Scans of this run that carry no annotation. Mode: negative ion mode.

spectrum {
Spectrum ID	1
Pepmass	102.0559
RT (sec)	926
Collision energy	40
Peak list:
62.9333;93
65.9516;116
73.0294;508
102.0559;999
}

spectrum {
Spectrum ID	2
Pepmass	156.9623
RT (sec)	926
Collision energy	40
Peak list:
78.9590;999
}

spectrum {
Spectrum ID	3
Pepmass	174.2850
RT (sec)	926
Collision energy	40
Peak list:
78.9589;417
156.9458;999
}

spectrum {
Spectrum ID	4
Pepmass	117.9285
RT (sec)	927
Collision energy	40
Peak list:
74.0325;12
100.9258;265
117.9286;999
}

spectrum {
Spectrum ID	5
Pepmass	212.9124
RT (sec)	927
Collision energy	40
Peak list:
78.9590;999
112.1077;34
212.9128;189
}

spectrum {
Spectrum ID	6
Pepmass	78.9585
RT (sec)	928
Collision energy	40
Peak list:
78.9187;6
78.9590;999
}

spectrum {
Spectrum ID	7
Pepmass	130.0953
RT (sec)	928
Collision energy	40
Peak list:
67.2147;108
130.0958;999
}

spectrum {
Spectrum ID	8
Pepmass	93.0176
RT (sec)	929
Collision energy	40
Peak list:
65.0394;321
73.0114;455
74.9907;999
76.9875;490
}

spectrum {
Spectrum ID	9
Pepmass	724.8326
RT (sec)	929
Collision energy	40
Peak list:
78.9591;114
156.9461;583
174.9565;999
304.2754;43
336.8703;75
349.1075;31
350.9222;71
354.8802;36
372.8982;352
434.3360;32
548.8577;67
}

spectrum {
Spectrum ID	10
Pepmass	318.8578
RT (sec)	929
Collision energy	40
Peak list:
158.9252;431
220.8821;32
227.2502;96
238.8917;999
304.2679;50
318.8577;399
}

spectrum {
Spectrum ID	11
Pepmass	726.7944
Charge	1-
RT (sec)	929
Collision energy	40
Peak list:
78.9590;92
156.9459;131
276.8888;85
278.8685;233
338.8592;68
356.8560;401
374.8674;999
550.8323;231
}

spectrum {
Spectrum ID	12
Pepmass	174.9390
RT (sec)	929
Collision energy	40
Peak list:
78.9589;421
156.9460;999
}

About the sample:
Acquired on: Thermo Q Exactive HF-X Orbitrap
Sample: run type: pooled QC; method: data-dependent MS/MS, negative mode; chromatography: HILIC; SeQuant ZIC- pHILIC (150 x 2.1mm,5um); material: Brain
Data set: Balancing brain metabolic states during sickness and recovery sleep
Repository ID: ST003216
